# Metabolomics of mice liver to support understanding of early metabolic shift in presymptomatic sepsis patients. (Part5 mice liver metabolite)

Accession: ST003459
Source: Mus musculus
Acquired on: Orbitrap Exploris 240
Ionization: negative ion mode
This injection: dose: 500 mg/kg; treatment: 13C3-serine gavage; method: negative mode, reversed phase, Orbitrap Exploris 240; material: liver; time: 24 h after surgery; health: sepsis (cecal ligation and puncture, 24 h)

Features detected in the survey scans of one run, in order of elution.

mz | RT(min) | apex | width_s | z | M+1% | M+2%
160.893 | 8.52 | 3.9e4 | 62 | - | - | -
233.861 | 8.53 | 8.6e4 | 58 | - | - | -
275.906 | 8.53 | 8.4e4 | 65 | - | - | -
238.858 | 8.53 | 4.6e4 | 61 | - | - | -
183.848 | 8.54 | 1.9e5 | 46 | - | - | -
128.878 | 8.54 | 1.3e5 | 103 | - | - | -
316.875 | 8.54 | 8.6e4 | 44 | - | - | -
297.827 | 8.54 | 8.6e4 | 56 | - | - | -
205.014 | 8.54 | 6.7e4 | 47 | - | - | -
295.882 | 8.54 | 4.7e4 | 37 | - | - | -
223.901 | 8.55 | 1.1e5 | 16 | - | - | -
194.924 | 8.55 | 6.8e4 | 35 | - | - | -
193.857 | 8.55 | 5.7e4 | 43 | - | - | -
489.825 | 8.55 | 4.4e4 | 29 | - | - | -
579.058 | 8.55 | 3.8e4 | 5 | - | - | -
203.886 | 8.56 | 2.4e5 | 58 | - | - | -
365.140 | 8.56 | 1.6e5 | 5 | - | - | -
456.861 | 8.56 | 1.4e5 | 70 | - | - | -
214.867 | 8.56 | 1.2e5 | 48 | - | - | -
433.128 | 8.56 | 6.9e4 | 4 | - | - | -
443.084 | 8.56 | 6.9e4 | 5 | - | - | -
162.893 | 8.56 | 5.2e4 | 56 | - | - | -
256.868 | 8.56 | 3.9e4 | 37 | - | - | -
180.906 | 8.57 | 7.4e4 | 51 | - | - | -
382.130 | 8.57 | 7.3e4 | 4 | - | - | -
189.858 | 8.57 | 5.7e4 | 61 | - | - | -
647.047 | 8.57 | 4.1e4 | 7 | - | - | -
669.749 | 8.57 | 3.8e4 | 60 | - | - | -
102.934 | 8.58 | 8.1e4 | 8 | - | - | -
328.904 | 8.58 | 7.9e4 | 80 | - | - | -
173.909 | 8.58 | 6.6e4 | 35 | - | - | -
206.855 | 8.58 | 5.4e4 | 40 | - | - | -
511.071 | 8.58 | 5.4e4 | 5 | - | - | -
172.894 | 8.58 | 4.9e4 | 70 | - | - | -
349.836 | 8.59 | 1.9e5 | 62 | - | - | -
524.849 | 8.59 | 1.1e5 | 53 | - | - | -
281.903 | 8.59 | 7.5e4 | 28 | - | - | -
309.153 | 8.59 | 4.5e4 | 11 | - | - | -
184.856 | 8.59 | 4.3e4 | 27 | - | - | -
325.907 | 8.59 | 4.1e4 | 22 | - | - | -
221.842 | 8.59 | 3.9e4 | 14 | - | - | -
253.919 | 8.61 | 1.6e5 | 64 | - | - | -
114.918 | 8.61 | 9.5e4 | 58 | - | - | -
293.885 | 8.61 | 9.0e4 | 40 | - | - | -
213.873 | 8.62 | 7.6e4 | 51 | - | - | -
233.155 | 8.62 | 5.6e4 | 4 | - | - | -
586.818 | 8.62 | 5.2e4 | 15 | - | - | -
171.879 | 8.62 | 4.5e4 | 43 | - | - | -
544.818 | 8.62 | 4.5e4 | 14 | - | - | -
294.880 | 8.62 | 3.9e4 | 44 | - | - | -
102.933 | 8.63 | 7.0e4 | 3 | - | - | -
147.947 | 8.63 | 4.7e4 | 41 | - | - | -
474.781 | 8.63 | 4.0e4 | 10 | - | - | -
226.892 | 8.64 | 1.7e5 | 53 | - | - | -
388.874 | 8.64 | 1.5e5 | 56 | - | - | -
231.871 | 8.64 | 4.0e4 | 47 | - | - | -
219.863 | 8.65 | 1.4e5 | 58 | - | - | -
247.902 | 8.65 | 7.9e4 | 48 | - | - | -
226.900 | 8.65 | 7.2e4 | 49 | - | - | -
324.835 | 8.65 | 5.3e4 | 61 | - | - | -
172.909 | 8.65 | 4.7e4 | 52 | - | - | -
738.767 | 8.65 | 4.5e4 | 54 | - | - | -
207.837 | 8.66 | 2.5e5 | 49 | - | - | -
526.851 | 8.66 | 5.3e4 | 61 | - | - | -
505.801 | 8.66 | 4.6e4 | 51 | - | - | -
88.933 | 8.66 | 4.3e4 | 11 | - | - | -
195.874 | 8.67 | 1.0e5 | 56 | - | - | -
602.793 | 8.67 | 1.0e5 | 59 | - | - | -
294.869 | 8.67 | 4.7e4 | 64 | - | - | -
573.789 | 8.67 | 4.5e4 | 16 | - | - | -
288.936 | 8.67 | 3.9e4 | 43 | - | - | -
248.904 | 8.68 | 2.9e5 | 57 | - | - | -
240.872 | 8.68 | 1.2e5 | 42 | - | - | -
216.864 | 8.68 | 6.9e4 | 42 | - | - | -
439.888 | 8.68 | 6.6e4 | 43 | - | - | -
362.941 | 8.68 | 5.0e4 | 9 | - | - | -
530.792 | 8.68 | 4.3e4 | 8 | - | - | -
222.901 | 8.68 | 4.2e4 | 58 | - | - | -
227.901 | 8.68 | 3.9e4 | 53 | - | - | -
238.875 | 8.69 | 3.0e5 | 56 | - | - | -
313.239 | 8.69 | 2.3e5 | 3 | - | - | -
458.161 | 8.69 | 1.1e5 | 3 | - | - | -
122.894 | 8.69 | 9.8e4 | 49 | - | - | -
448.132 | 8.69 | 7.2e4 | 3 | - | - | -
183.856 | 8.69 | 6.0e4 | 14 | - | - | -
121.905 | 8.69 | 5.6e4 | 13 | - | - | -
205.883 | 8.69 | 4.8e4 | 55 | - | - | -
200.859 | 8.69 | 4.6e4 | 11 | - | - | -
497.850 | 8.69 | 4.6e4 | 33 | - | - | -
159.897 | 8.70 | 1.3e5 | 41 | - | - | -
102.934 | 8.70 | 8.6e4 | 12 | - | - | -
724.702 | 8.70 | 6.0e4 | 7 | - | - | -
209.923 | 8.70 | 5.9e4 | 16 | - | - | -
235.858 | 8.70 | 5.4e4 | 56 | - | - | -
104.929 | 8.70 | 5.0e4 | 20 | - | - | -
307.856 | 8.71 | 2.6e5 | 62 | - | - | -
169.925 | 8.71 | 2.2e5 | 58 | - | - | -
123.878 | 8.71 | 1.1e5 | 32 | - | - | -
190.888 | 8.71 | 4.8e4 | 59 | - | - | -
556.720 | 8.71 | 4.3e4 | 74 | - | - | -
121.923 | 8.71 | 4.2e4 | 5 | - | - | -
245.887 | 8.73 | 7.4e4 | 57 | - | - | -
622.707 | 8.73 | 6.5e4 | 13 | - | - | -
548.798 | 8.73 | 5.8e4 | 26 | - | - | -
556.765 | 8.73 | 5.5e4 | 14 | - | - | -
161.894 | 8.73 | 5.0e4 | 7 | - | - | -
610.810 | 8.73 | 4.9e4 | 7 | - | - | -
330.899 | 8.73 | 4.2e4 | 13 | - | - | -
175.910 | 8.74 | 4.7e4 | 60 | - | - | -
161.850 | 8.75 | 1.1e5 | 44 | - | - | -
209.834 | 8.75 | 9.4e4 | 49 | - | - | -
656.715 | 8.75 | 7.4e4 | 49 | - | - | -
175.962 | 8.75 | 4.8e4 | 28 | - | - | -
198.932 | 8.75 | 4.2e4 | 80 | - | - | -
241.914 | 8.76 | 6.5e4 | 3 | - | - | -
496.790 | 8.76 | 4.4e4 | 32 | - | - | -
159.916 | 8.78 | 1.7e5 | 164 | - | - | -
388.155 | 8.78 | 9.3e4 | 3 | - | - | -
302.874 | 8.78 | 3.9e4 | 35 | - | - | -
624.215 | 8.79 | 1.9e5 | 5 | - | - | -
569.206 | 8.79 | 1.5e5 | 6 | - | - | -
549.201 | 8.79 | 1.4e5 | 5 | - | - | -
692.204 | 8.79 | 9.6e4 | 5 | - | - | -
203.087 | 8.79 | 9.1e4 | 12 | - | - | -
542.247 | 8.79 | 6.1e4 | 4 | - | - | -
745.226 | 8.79 | 5.1e4 | 3 | - | - | -
483.309 | 8.79 | 4.7e4 | 4 | - | - | -
614.188 | 8.79 | 4.6e4 | 5 | - | - | -
762.202 | 8.79 | 4.4e4 | 4 | - | - | -
186.934 | 8.79 | 4.1e4 | 60 | - | - | -
579.218 | 8.80 | 2.9e5 | 5 | 1 | 31 | -
693.211 | 8.80 | 2.7e5 | 5 | 1 | 44 | 33
538.167 | 8.80 | 2.5e5 | 5 | - | - | -
615.268 | 8.80 | 2.4e5 | 5 | 1 | 30 | -
410.299 | 8.80 | 1.8e5 | 5 | - | - | -
725.149 | 8.80 | 1.7e5 | 5 | 1 | 42 | 35
559.177 | 8.80 | 1.7e5 | 5 | - | - | -
501.202 | 8.80 | 1.5e5 | 3 | - | - | -
539.173 | 8.80 | 1.5e5 | 3 | - | - | -
265.148 | 8.80 | 1.5e5 | 5 | - | - | -
715.200 | 8.80 | 1.1e5 | 4 | 1 | 33 | -
598.239 | 8.80 | 1.1e5 | 3 | - | - | -
110.976 | 8.80 | 1.1e5 | 6 | - | - | -
647.206 | 8.80 | 1.1e5 | 4 | - | - | -
469.265 | 8.80 | 1.1e5 | 4 | - | - | -
229.937 | 8.80 | 9.2e4 | 6 | - | - | -
551.198 | 8.80 | 6.7e4 | 3 | - | - | -
495.267 | 8.80 | 6.3e4 | 3 | - | - | -
152.978 | 8.80 | 5.8e4 | 10 | - | - | -
204.897 | 8.80 | 5.7e4 | 12 | - | - | -
131.944 | 8.80 | 5.5e4 | 5 | - | - | -
683.180 | 8.80 | 4.7e4 | 3 | - | - | -
203.074 | 8.80 | 4.6e4 | 13 | - | - | -
290.890 | 8.80 | 4.3e4 | 11 | - | - | -
202.929 | 8.80 | 3.9e4 | 13 | - | - | -
132.868 | 8.81 | 3.1e5 | 129 | - | - | -
559.237 | 8.81 | 2.8e5 | 4 | 1 | 30 | 37
541.264 | 8.81 | 2.8e5 | 3 | - | - | -
923.543 | 8.81 | 2.7e5 | 3 | 1 | 57 | -
537.176 | 8.81 | 2.7e5 | 3 | - | - | -
421.227 | 8.81 | 2.6e5 | 4 | - | - | -
456.304 | 8.81 | 2.1e5 | 3 | - | - | -
913.587 | 8.81 | 1.8e5 | 3 | 1 | 54 | -
609.251 | 8.81 | 1.8e5 | 5 | - | - | -
527.275 | 8.81 | 1.7e5 | 5 | - | - | -
403.953 | 8.81 | 1.6e5 | 7 | 1 | 25 | -
496.284 | 8.81 | 1.6e5 | 3 | - | - | -
703.166 | 8.81 | 1.6e5 | 4 | 1 | 37 | 40
543.256 | 8.81 | 1.5e5 | 3 | - | - | -
560.183 | 8.81 | 1.4e5 | 4 | - | - | -
565.239 | 8.81 | 1.3e5 | 3 | 1 | 56 | -
620.223 | 8.81 | 1.3e5 | 4 | 1 | 46 | -
793.135 | 8.81 | 1.2e5 | 5 | - | - | -
494.228 | 8.81 | 9.5e4 | 3 | - | - | -
187.098 | 8.81 | 9.1e4 | 4 | - | - | -
572.147 | 8.81 | 8.0e4 | 3 | - | - | -
569.305 | 8.81 | 7.9e4 | 3 | - | - | -
615.194 | 8.81 | 7.6e4 | 4 | - | - | -
509.235 | 8.81 | 6.3e4 | 3 | - | - | -
574.145 | 8.81 | 5.9e4 | 3 | - | - | -
557.197 | 8.81 | 5.7e4 | 3 | - | - | -
353.200 | 8.81 | 5.7e4 | 3 | - | - | -
501.275 | 8.81 | 5.6e4 | 3 | - | - | -
839.143 | 8.81 | 5.1e4 | 3 | - | - | -
231.924 | 8.81 | 4.5e4 | 7 | - | - | -
773.154 | 8.81 | 4.4e4 | 3 | - | - | -
503.198 | 8.81 | 4.0e4 | 3 | - | - | -
312.172 | 8.82 | 3.1e5 | 5 | - | - | -
255.929 | 8.82 | 1.6e5 | 7 | - | - | -
761.198 | 8.82 | 1.5e5 | 5 | - | - | -
390.907 | 8.82 | 1.2e5 | 7 | - | - | -
677.238 | 8.82 | 9.1e4 | 5 | - | - | -
175.942 | 8.82 | 8.2e4 | 7 | - | - | -
683.256 | 8.82 | 7.9e4 | 5 | - | - | -
300.920 | 8.82 | 7.7e4 | 8 | - | - | -
687.193 | 8.82 | 7.6e4 | 4 | - | - | -
755.181 | 8.82 | 7.2e4 | 3 | - | - | -
574.225 | 8.82 | 7.0e4 | 5 | - | - | -
570.210 | 8.82 | 6.9e4 | 5 | - | - | -
561.174 | 8.82 | 6.8e4 | 5 | - | - | -
